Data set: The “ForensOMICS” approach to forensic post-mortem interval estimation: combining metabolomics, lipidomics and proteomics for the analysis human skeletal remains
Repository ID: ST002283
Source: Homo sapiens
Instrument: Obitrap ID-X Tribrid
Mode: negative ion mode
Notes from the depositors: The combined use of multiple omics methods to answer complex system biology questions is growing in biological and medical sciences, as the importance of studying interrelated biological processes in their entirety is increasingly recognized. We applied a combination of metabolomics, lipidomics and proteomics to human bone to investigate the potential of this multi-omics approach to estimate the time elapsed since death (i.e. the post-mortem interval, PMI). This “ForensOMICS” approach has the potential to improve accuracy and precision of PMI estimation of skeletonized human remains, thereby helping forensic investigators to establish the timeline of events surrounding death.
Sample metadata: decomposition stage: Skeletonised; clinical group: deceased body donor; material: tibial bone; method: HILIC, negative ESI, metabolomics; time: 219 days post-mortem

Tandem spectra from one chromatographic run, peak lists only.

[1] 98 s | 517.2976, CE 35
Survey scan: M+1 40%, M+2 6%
112.9849|100
282.2901|6
243.7823|6
378.0620|6
82.9380|5

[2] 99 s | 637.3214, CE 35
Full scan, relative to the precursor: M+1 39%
112.9849|100
368.9751|21
505.7187|12
333.8823|12
306.7941|12
166.9667|11
415.0748|11
165.7983|11

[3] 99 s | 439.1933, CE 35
112.9849|100
68.9952|32
96.9595|17
185.0695|9
238.0788|8
260.9445|7
65.9992|7
164.0562|7

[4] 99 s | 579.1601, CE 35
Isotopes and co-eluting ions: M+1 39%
112.9848|100
262.0494|42
149.0237|20
280.0601|15
528.9246|11
189.9912|11
259.0223|11
274.7099|10

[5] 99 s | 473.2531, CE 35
112.9849|100
68.9952|32
121.1197|6
180.9847|6
94.0956|6
77.0775|5

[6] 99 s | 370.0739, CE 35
112.9849|100
68.9952|52
169.9920|4
168.9887|3
117.9470|3
177.0268|3

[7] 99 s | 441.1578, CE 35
112.9849|100
68.9952|44
316.9796|6
238.1044|6
213.8920|5
289.8494|5

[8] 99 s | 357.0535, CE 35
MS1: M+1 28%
112.9849|100
68.9952|34
292.0291|8
88.9182|8
78.9882|8
226.0703|8
251.9284|7
64.8871|7

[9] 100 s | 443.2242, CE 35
112.9849|100
68.9952|27
103.9401|6
434.0108|5
158.7998|5
242.8262|5

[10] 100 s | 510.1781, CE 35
112.9849|100
269.8176|19
422.6743|18
87.9236|18
259.7533|18
108.8596|17

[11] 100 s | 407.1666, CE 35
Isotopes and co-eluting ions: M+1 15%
112.9849|100
210.9793|90
68.9952|38
163.0392|15
166.9896|14
138.9948|13
195.0653|4
181.0495|4
119.0494|2

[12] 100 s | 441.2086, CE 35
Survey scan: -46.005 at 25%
112.9849|100
68.9952|42
68.8792|7
167.9831|7
380.6651|7
152.1667|7
304.2473|7
78.9557|7
304.0111|7
204.1709|6

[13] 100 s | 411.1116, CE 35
112.9849|100
297.0583|49
68.9952|44
253.0682|23
297.0397|15
189.9483|14
289.7132|13
191.8273|12
263.1194|11
105.1049|10

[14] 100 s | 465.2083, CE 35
112.9849|100
68.9953|32
114.0487|16
86.0326|14
138.1340|14
184.8969|13
128.8669|13

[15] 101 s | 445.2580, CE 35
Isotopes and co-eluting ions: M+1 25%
112.9849|100
68.9952|38
380.9748|20
118.9918|3

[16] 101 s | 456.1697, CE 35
112.9849|100
68.9952|34
392.2339|28
100.9330|28
410.2433|25
107.8867|23
328.3731|21
293.1190|20
156.1102|19
70.9611|16

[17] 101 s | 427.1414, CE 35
112.9849|100
68.9952|46
342.9785|16
76.8881|12
70.9469|11
162.1603|11
84.8647|10

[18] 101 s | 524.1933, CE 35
488.1809|100
152.0344|73
112.9849|18
192.0653|13
108.0450|10
321.1215|8
306.7816|7
357.9390|7
443.4683|7
456.9955|6

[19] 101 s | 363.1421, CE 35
318.9781|100
168.9886|88
118.9920|33
61.9880|3
112.9851|2

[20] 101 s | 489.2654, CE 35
112.9849|100
152.0345|37
68.9952|27
108.0448|15
153.0379|13
192.0651|9
443.2778|7
100.9330|6
193.0688|5
322.1282|4

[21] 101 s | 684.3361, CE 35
112.9849|100
665.8423|100
487.4254|89
487.3812|81
322.8070|76
326.8233|72

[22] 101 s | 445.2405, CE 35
112.9849|100
380.9749|79
68.9952|49
118.9919|15
158.9745|7
183.9464|6
367.0005|5
170.8215|5
374.8043|5
111.0209|5

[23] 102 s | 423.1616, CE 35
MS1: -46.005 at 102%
112.9849|100
68.9953|32
337.8248|26
217.2509|22
65.9046|21
71.0413|21

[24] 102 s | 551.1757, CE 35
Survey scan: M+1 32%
488.1805|100
152.0342|49
403.8925|30
371.2802|29
280.0319|27
388.0766|26

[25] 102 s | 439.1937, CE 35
148.1351|100
96.9594|96
208.8877|87
409.2246|85
113.0719|84
219.0719|83
365.9521|81
381.1786|80
106.0626|75
104.8566|70

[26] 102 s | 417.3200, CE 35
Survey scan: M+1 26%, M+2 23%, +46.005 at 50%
417.3202|100
373.0822|8
415.3072|4
304.0126|4
229.1436|4
113.1030|4
104.8577|3
321.7112|3
95.0247|3
399.3115|3

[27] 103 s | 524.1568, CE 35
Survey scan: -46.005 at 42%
488.1806|100
152.0344|92
108.0448|19
321.1218|18
192.0652|17
393.9784|13
112.9850|11
83.0892|11
268.7613|9
509.8528|9

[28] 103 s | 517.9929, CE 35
472.2743|100
368.9759|28
168.9884|18
126.9777|11
514.2384|11
186.0575|11
305.3470|11
482.4495|11
127.9456|9

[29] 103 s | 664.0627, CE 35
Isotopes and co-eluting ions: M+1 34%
664.0626|100
618.0699|4
621.2657|2
492.8990|2
212.0406|2
589.2221|2
555.3122|2
124.8319|1

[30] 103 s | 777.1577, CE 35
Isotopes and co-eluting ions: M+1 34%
777.1576|100
701.1420|93
745.1323|66
686.1193|17
730.1063|10
668.1100|8
725.1609|8
476.7550|7
456.9656|7
579.8816|7

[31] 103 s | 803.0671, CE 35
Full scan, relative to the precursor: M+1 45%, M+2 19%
803.0671|100
756.0670|10
634.3286|4
405.4682|3
578.6240|3
308.1302|3
166.1013|3
142.1727|3
166.1577|3
142.8940|2

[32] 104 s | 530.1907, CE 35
194.0447|100
530.1913|93
150.0553|64
488.1807|50
152.0345|30
244.9784|21
108.0447|21
401.9409|20
111.9393|17
456.7248|17

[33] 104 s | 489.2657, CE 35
152.0345|100
112.9849|43
108.0450|22
153.0378|20
158.9743|14
281.0632|14
322.1270|13
382.7740|9

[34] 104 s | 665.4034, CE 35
665.4014|100
297.1505|45
619.0729|45
305.1707|37
562.3409|36
300.3189|32
162.8428|32
316.1850|29

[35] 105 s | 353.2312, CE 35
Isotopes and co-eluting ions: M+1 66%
353.2321|100
297.0795|77
279.0699|68
281.8845|58
123.1154|56
258.8457|53
276.1337|53
114.8723|50
190.1351|50
111.0303|50

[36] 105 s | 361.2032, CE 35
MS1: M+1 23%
361.2038|100
61.9878|40
236.1041|21
80.9646|20
279.2324|16
162.8542|11
246.8824|9
218.7723|9
95.8876|8

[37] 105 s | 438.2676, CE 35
286.8388|100
226.8237|97
295.2115|97
121.0368|92

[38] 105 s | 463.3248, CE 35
357.2625|100
418.9717|88
168.9884|72
417.3206|71
218.9850|59
375.2727|46
400.0938|28
281.0635|18
280.0602|14
442.9028|13

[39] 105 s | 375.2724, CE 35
102.9562|100
112.9849|57
154.1026|50
337.9716|49
254.0644|49
312.1573|47
85.9633|44
231.1395|44
279.3339|42

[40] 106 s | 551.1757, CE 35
297.1513|100
311.1659|45
504.2366|27
324.1562|27
127.8673|27
265.1454|27
158.9745|26
425.2603|26
117.0436|25

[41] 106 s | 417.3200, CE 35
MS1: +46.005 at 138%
417.3204|100
311.1670|22
167.8641|8
297.1515|8
112.9847|8
201.7798|7
337.9881|7
340.2691|6
323.9401|6
112.8696|6

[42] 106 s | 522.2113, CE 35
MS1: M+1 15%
280.0602|100
262.0498|26
146.0238|25
340.1174|24
265.1467|19
278.0444|12
112.9849|11
297.1515|10
340.0959|8
96.9591|7

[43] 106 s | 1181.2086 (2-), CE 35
1181.2114|100
173.4099|86
173.4004|66
1159.2002|59
928.0638|31
1635.7512|26
1581.7179|26
257.9652|26
1494.7683|25
1537.5752|25

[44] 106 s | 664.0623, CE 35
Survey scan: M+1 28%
664.0631|100
184.0394|5
618.0702|4
297.1512|3
631.8766|3
104.8821|3
365.4447|3
262.0501|3
311.1671|3
250.0166|3

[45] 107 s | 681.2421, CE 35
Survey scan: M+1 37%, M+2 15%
262.0493|100
340.1168|99
322.1064|39
280.0596|18
311.1664|12
297.1505|9
277.1828|5
325.1827|3
170.8271|3
222.9846|3

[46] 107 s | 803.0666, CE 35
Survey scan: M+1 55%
803.0669|100
311.1668|18
756.0643|10
660.8313|9
280.0588|9
287.0099|9
303.7027|8
442.2279|8
681.4041|8
463.8599|7

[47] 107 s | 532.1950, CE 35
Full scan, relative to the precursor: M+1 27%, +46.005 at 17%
280.0600|100
412.0807|56
262.0494|36
394.0701|21
340.1172|17
312.1698|14
278.0433|13
472.1392|13
311.1669|10
100.9331|8

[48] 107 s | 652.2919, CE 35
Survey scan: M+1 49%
311.1671|100
262.0498|7
312.1707|5
340.1169|4
280.0602|3
297.1501|3
183.0104|3

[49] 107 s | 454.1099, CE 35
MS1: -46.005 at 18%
262.0495|100
340.1172|74
112.9849|33
322.1067|31
68.9953|14
280.0597|13
107.0169|5
69.9492|4

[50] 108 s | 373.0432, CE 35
177.0185|100
163.0393|27
133.0288|25
105.0340|10
181.0499|10
195.0654|8
119.0495|7
357.0132|4
68.9977|4
225.0069|2

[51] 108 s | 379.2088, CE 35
311.1671|100
183.0110|7
174.9550|5

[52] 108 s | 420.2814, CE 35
374.2760|100
217.0048|19
151.0513|19
148.0863|18
65.9939|18
162.1539|17
71.8970|17

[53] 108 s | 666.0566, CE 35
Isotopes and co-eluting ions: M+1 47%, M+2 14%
666.0571|100
620.0645|4
325.1826|3
636.0590|2
184.0392|2
358.9987|2
515.0431|2
652.0533|1
543.0387|1
249.0544|1

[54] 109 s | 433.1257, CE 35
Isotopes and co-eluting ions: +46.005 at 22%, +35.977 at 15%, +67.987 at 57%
297.1514|100
365.1385|17
227.0467|10
284.9724|4
112.9846|4
202.9471|3
355.1541|3
247.7624|2
271.1376|2
106.1281|2

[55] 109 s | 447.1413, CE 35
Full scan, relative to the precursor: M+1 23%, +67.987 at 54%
311.1670|100
379.1543|9
174.9550|6
401.0978|5
225.0070|3
263.0519|3
183.0108|2
242.9423|2

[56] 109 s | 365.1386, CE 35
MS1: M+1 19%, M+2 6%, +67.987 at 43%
297.1515|100
183.0110|8
184.0190|3

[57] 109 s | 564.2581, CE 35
504.2010|100
311.1673|26
444.1422|22
265.1463|19
280.0598|16
262.0494|15
297.1523|12
158.9738|9
532.7841|8
259.2625|7

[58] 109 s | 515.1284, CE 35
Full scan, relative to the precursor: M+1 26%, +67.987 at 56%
311.1670|100
379.1544|17
174.9550|8
242.9425|3
311.1878|3
112.9852|3
310.9306|2

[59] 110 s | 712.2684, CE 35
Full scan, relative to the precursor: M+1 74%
311.1693|100
325.1853|4
571.6511|3
650.1707|3
480.4196|3
326.2399|3
107.9982|3
599.8781|3
96.0577|3
147.1122|3

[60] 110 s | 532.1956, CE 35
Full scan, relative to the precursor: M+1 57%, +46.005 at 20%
280.0601|100
412.0810|43
262.0497|39
312.1702|17
311.1674|16
472.1378|9
394.0712|9
252.0655|9
278.0426|8
340.1173|8
